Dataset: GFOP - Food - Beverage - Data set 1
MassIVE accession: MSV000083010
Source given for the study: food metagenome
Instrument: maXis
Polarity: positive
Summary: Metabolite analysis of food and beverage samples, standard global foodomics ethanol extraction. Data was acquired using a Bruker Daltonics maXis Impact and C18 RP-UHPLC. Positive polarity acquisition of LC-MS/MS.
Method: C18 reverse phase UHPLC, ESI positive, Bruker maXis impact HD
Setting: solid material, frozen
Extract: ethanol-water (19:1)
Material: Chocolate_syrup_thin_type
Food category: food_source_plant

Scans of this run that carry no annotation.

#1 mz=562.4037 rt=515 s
ProductMz	284.275	283.271	133.089
abundance	19	100	6

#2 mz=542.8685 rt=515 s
ProductMz	284.275	283.271	133.089	89.062
abundance	21	100	7	4

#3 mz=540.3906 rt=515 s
ProductMz	284.275	283.271	133.089	89.062
abundance	19	100	7	5

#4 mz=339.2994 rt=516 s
ProductMz	339.300	265.261	247.249	177.171	164.157	163.151	153.131	149.135	139.115	135.120	121.103	111.119	111.083	109.104	107.089	97.104	95.088	93.072	83.088	81.073	79.057	69.072
abundance	100	14	9	6	5	10	8	21	6	30	22	8	9	26	20	26	31	14	22	29	5	10

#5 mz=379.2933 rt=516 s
ProductMz	379.293	357.243	340.234	339.230	167.028	149.017	135.117	122.073	121.066
abundance	100	7	12	7	5	10	5	6	9

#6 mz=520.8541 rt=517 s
ProductMz	285.279	284.275	283.271	133.089
abundance	3	20	100	7

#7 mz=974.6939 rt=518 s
ProductMz	974.693	957.666	284.275	283.271	177.117	133.089
abundance	14	4	19	100	4	8

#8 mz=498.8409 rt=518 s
ProductMz	284.275	283.271	133.090
abundance	19	100	5

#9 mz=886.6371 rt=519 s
ProductMz	886.637	869.611	284.275	283.271	155.075	133.089
abundance	10	4	19	100	3	6

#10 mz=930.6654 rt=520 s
ProductMz	930.666	913.639	284.275	283.272	177.116	155.074	133.089
abundance	10	4	18	100	3	3	7

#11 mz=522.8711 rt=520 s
ProductMz	284.275	283.271	177.117	133.089	89.062
abundance	23	100	4	8	5

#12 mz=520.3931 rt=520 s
ProductMz	284.276	283.272	133.089	89.062
abundance	18	100	7	5

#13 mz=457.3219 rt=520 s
ProductMz	455.352	454.279	285.278	284.276	283.271	133.091	89.062
abundance	5	3	4	21	100	6	3

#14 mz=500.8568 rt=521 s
ProductMz	284.275	283.272	133.089	89.062
abundance	25	100	7	5

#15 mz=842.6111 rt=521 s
ProductMz	842.610	825.583	284.275	283.271	133.089
abundance	6	4	19	100	5

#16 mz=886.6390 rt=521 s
ProductMz	886.635	284.275	283.272	177.116	133.089
abundance	6	17	100	3	7

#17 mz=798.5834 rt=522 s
ProductMz	798.583	781.556	311.303	284.275	283.271	133.089
abundance	5	5	3	20	100	5

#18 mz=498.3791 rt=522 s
ProductMz	495.582	284.275	283.272	133.088	89.062
abundance	4	18	100	7	3

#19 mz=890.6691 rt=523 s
ProductMz	890.669	873.641	284.275	283.271	177.117	133.089	89.062
abundance	13	3	20	100	5	10	3

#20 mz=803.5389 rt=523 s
ProductMz	803.538	312.308	311.304	285.278	284.275	283.271	177.117	133.089	89.062
abundance	100	1	5	2	8	13	1	2	1

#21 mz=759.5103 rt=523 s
ProductMz	759.510	312.308	311.304	285.277	284.275	283.271	184.078	133.089
abundance	100	1	5	1	4	5	8	1

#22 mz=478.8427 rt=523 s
ProductMz	284.275	283.271	133.088	95.089	89.061
abundance	21	100	3	3	5

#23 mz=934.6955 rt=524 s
ProductMz	934.697	284.274	283.271	177.117	133.089	89.061
abundance	11	20	100	6	11	3

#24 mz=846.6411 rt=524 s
ProductMz	846.641	829.614	284.275	283.271	177.117	133.089	89.062
abundance	11	3	20	100	4	9	3

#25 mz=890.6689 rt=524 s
ProductMz	890.669	284.275	283.271	177.117	133.089	89.062
abundance	12	20	100	5	10	3

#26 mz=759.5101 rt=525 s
ProductMz	759.510	741.560	311.303	285.278	284.275	283.271	184.078	177.117	133.089	89.062
abundance	100	3	11	3	20	98	27	4	10	3

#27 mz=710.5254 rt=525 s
ProductMz	693.497	365.117	312.308	311.304	284.274	283.271	133.089
abundance	4	6	4	16	20	100	5

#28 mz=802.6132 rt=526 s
ProductMz	802.614	284.275	283.271	177.117	133.089
abundance	8	20	100	3	8

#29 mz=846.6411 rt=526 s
ProductMz	846.642	284.275	283.271	177.116	133.089
abundance	9	20	100	4	8

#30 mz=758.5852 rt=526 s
ProductMz	758.585	741.558	284.275	283.271	184.078	177.117	133.089
abundance	7	3	21	100	4	4	7

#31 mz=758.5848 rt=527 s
ProductMz	758.585	284.275	283.271	184.078	133.089
abundance	5	20	100	4	7

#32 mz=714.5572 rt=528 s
ProductMz	714.557	284.274	283.271	133.089
abundance	4	21	100	6

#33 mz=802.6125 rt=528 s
ProductMz	802.612	284.274	283.271	177.117	133.088
abundance	7	22	100	4	8

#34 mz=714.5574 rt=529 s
ProductMz	714.557	284.275	283.271	133.089
abundance	3	20	100	6

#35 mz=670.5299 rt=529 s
ProductMz	284.275	283.271	133.089
abundance	22	100	4

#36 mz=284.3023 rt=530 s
ProductMz	284.303	201.059	171.049	143.053	135.046	115.056
abundance	100	24	5	6	14	4

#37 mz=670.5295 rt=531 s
ProductMz	284.275	283.271	133.088
abundance	20	100	4

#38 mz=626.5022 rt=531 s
ProductMz	284.275	283.271	133.089
abundance	22	100	4

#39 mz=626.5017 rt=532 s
ProductMz	284.275	283.271	133.089
abundance	22	100	4

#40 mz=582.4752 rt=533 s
ProductMz	284.274	283.271
abundance	22	100

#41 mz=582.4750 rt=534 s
ProductMz	284.275	283.271	133.090
abundance	21	100	4

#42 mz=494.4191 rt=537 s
ProductMz	284.275	283.271
abundance	25	100

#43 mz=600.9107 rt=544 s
ProductMz	423.079	366.116	365.115	312.307	311.303	283.276	203.059	177.118	155.078	133.091	89.064
abundance	4	5	56	20	100	5	6	3	4	9	6

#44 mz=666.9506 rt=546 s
ProductMz	622.044	312.305	311.302	308.134	133.088	89.060	87.045
abundance	3	25	100	4	9	7	3

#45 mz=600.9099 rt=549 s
ProductMz	312.306	311.303	177.117	133.088
abundance	24	100	3	7

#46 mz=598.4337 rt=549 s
ProductMz	312.305	311.303	133.088	89.061
abundance	23	100	6	4

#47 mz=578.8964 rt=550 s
ProductMz	312.306	311.303	133.088	89.062
abundance	23	100	6	4

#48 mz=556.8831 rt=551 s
ProductMz	312.307	311.303	133.089
abundance	23	100	4

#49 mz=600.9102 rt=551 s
ProductMz	365.116	312.307	311.303	133.089	89.061
abundance	7	25	100	7	3

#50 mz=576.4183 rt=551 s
ProductMz	312.307	311.303	133.090
abundance	19	100	5

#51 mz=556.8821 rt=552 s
ProductMz	312.305	311.303	133.089	89.061
abundance	25	100	4	4

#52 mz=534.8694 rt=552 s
ProductMz	312.307	311.303	133.088	89.061
abundance	23	100	5	3

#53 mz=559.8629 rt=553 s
ProductMz	559.863	557.417	381.309	313.310	312.307	311.302	133.089
abundance	50	3	3	3	25	100	4

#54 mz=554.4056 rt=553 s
ProductMz	312.305	311.303	177.115	133.089	89.061
abundance	22	100	3	5	3

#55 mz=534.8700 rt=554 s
ProductMz	312.304	311.303	133.088	89.061
abundance	21	100	5	3

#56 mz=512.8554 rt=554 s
ProductMz	312.306	311.303	133.090	99.045	89.062
abundance	24	100	4	3	4

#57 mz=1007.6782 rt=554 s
ProductMz	1007.678	1004.729	1003.725	987.703	986.696	313.310	312.306	311.303	177.117	133.089	89.062
abundance	100	3	3	1	1	3	15	23	1	2	1

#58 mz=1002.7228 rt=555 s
ProductMz	1002.722	985.697	312.306	311.303	177.117	133.089
abundance	13	4	19	100	3	8

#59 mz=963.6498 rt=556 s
ProductMz	963.651	960.699	959.698	943.675	942.667	313.309	312.306	311.303	177.117	133.088
abundance	100	2	2	1	1	2	13	18	1	2

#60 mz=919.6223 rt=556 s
ProductMz	919.623	916.674	915.670	898.641	313.311	312.306	311.303	133.089
abundance	100	1	1	1	2	10	12	1

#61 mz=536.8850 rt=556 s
ProductMz	312.305	311.302	177.116	133.087	89.063
abundance	22	100	4	7	4

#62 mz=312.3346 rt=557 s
ProductMz	312.334	257.274	256.271	102.094	88.078
abundance	93	14	100	4	4

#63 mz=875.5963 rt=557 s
ProductMz	875.596	872.644	871.643	313.310	312.306	311.303	133.089
abundance	100	1	1	2	8	9	1
